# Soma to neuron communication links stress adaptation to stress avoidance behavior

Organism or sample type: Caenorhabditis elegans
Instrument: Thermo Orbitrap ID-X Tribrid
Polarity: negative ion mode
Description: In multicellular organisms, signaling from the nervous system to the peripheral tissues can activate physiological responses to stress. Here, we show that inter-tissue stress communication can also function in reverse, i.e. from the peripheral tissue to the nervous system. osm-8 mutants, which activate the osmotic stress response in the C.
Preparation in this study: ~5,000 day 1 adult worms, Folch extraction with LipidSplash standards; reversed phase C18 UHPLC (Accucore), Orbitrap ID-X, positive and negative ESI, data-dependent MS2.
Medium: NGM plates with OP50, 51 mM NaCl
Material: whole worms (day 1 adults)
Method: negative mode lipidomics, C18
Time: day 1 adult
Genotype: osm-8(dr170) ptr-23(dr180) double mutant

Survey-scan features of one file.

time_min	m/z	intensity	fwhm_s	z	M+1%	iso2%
3.70	411.3113	1.3e5	33	-	-	-
3.70	620.3564	1.0e5	18	-	-	-
3.70	962.5587	9.0e4	49	-	-	-
3.70	569.4422	7.4e4	52	-	-	-
3.70	381.3007	7.3e4	49	-	-	-
3.72	744.4450	2.8e5	15	-	-	-
3.72	405.2220	2.6e5	9	-	-	-
3.72	388.3066	2.5e5	8	-	-	-
3.72	353.3058	2.2e5	41	-	-	-
3.72	720.4450	2.1e5	14	1	46	-
3.72	757.3271	1.5e5	9	-	-	-
3.72	926.5389	1.3e5	49	-	-	-
3.72	567.4265	1.2e5	35	-	-	-
3.72	433.1719	1.1e5	14	-	-	-
3.72	355.3215	1.0e5	56	-	-	-
3.72	974.5597	1.0e5	36	-	-	-
3.72	398.3354	5.6e4	26	-	-	-
3.75	795.2729	3.1e5	9	1	48	-
3.75	681.2960	2.9e5	9	1	45	-
3.75	913.5134	2.8e5	6	-	-	-
3.75	299.0263	2.7e5	6	-	-	-
3.75	469.3896	1.9e5	26	-	-	-
3.75	517.3380	1.9e5	8	-	-	-
3.75	325.2747	1.9e5	41	-	-	-
3.75	451.3790	1.7e5	37	-	-	-
3.75	891.5292	1.6e5	6	-	-	-
3.75	441.3582	1.4e5	18	-	-	-
3.75	357.2644	1.4e5	14	-	-	-
3.75	671.2673	1.3e5	8	-	-	-
3.75	830.4816	1.1e5	27	-	-	-
3.75	441.3218	1.1e5	32	-	-	-
3.75	551.4316	1.1e5	36	-	-	-
3.75	680.4140	1.1e5	9	-	-	-
3.75	471.3688	9.6e4	40	-	-	-
3.75	309.2434	8.4e4	9	-	-	-
3.75	828.4659	8.4e4	46	-	-	-
3.75	595.4579	7.9e4	30	-	-	-
3.75	328.2574	7.6e4	33	-	-	-
3.75	270.2155	7.4e4	15	-	-	-
3.75	870.5125	7.2e4	29	-	-	-
3.75	273.1707	7.0e4	64	-	-	-
3.75	301.0928	6.9e4	6	-	-	-
3.75	297.1707	6.7e4	26	-	-	-
3.75	646.3724	6.4e4	18	-	-	-
3.75	487.2909	6.1e4	15	-	-	-
3.78	503.2139	3.6e5	9	1	41	-
3.78	359.2201	2.5e5	8	-	-	-
3.78	382.3404	1.8e5	32	-	-	-
3.78	481.3895	1.4e5	33	-	-	-
3.78	636.3880	1.1e5	5	-	-	-
3.78	567.4630	1.0e5	46	-	-	-
3.78	597.4370	9.7e4	20	-	-	-
3.78	616.3616	9.0e4	26	-	-	-
3.78	565.4471	8.9e4	47	-	-	-
3.78	465.3583	8.1e4	9	-	-	-
3.78	537.4159	7.2e4	27	-	-	-
3.78	945.5518	7.0e4	32	-	-	-
3.78	639.4839	6.9e4	38	-	-	-
3.78	325.2019	6.5e4	68	-	-	-
3.78	335.1710	5.7e4	20	-	-	-
3.78	426.3304	4.5e4	9	-	-	-
3.80	358.2960	3.0e5	14	-	-	-
3.80	423.2728	1.2e5	6	-	-	-
3.80	676.3811	1.0e5	15	-	-	-
3.80	756.4448	8.9e4	17	-	-	-
3.80	374.1900	6.2e4	15	-	-	-
3.80	627.4843	5.7e4	9	-	-	-
3.80	337.2748	5.2e4	15	-	-	-
3.80	786.4554	5.0e4	12	-	-	-
3.83	692.4140	3.5e5	12	1	38	-
3.83	414.3587	1.7e5	9	-	-	-
3.83	525.4159	1.3e5	35	-	-	-
3.83	590.3462	1.3e5	11	-	-	-
3.83	395.3163	1.2e5	49	-	-	-
3.83	539.4315	1.1e5	68	-	-	-
3.83	858.4761	1.1e5	47	-	-	-
3.83	609.4734	8.2e4	46	-	-	-
3.83	465.3947	6.8e4	65	-	-	-
3.85	642.3775	1.2e5	11	-	-	-
3.85	888.5233	9.9e4	47	-	-	-
3.85	606.3410	8.3e4	12	-	-	-
3.85	896.5280	7.0e4	18	-	-	-
3.85	264.1604	6.2e4	6	-	-	-
3.85	975.5637	5.4e4	11	-	-	-
3.85	593.4786	4.9e4	20	-	-	-
3.85	258.1062	4.9e4	12	-	-	-
3.88	427.3062	1.8e5	12	-	-	-
3.88	575.3459	1.5e5	8	-	-	-
3.88	341.1967	1.3e5	37	-	-	-
3.88	592.3621	1.2e5	9	-	-	-
3.88	914.5393	1.1e5	47	1	53	-
3.88	770.4607	9.3e4	29	-	-	-
3.88	788.4711	6.9e4	26	-	-	-
3.88	316.1482	6.0e4	65	-	-	-
3.88	762.4555	5.9e4	20	-	-	-
3.88	272.1220	5.4e4	18	-	-	-
3.88	501.2339	5.1e4	39	-	-	-
3.90	395.3527	1.3e5	64	-	-	-
3.90	478.2936	1.2e5	5	-	-	-
3.90	872.5285	9.7e4	43	-	-	-
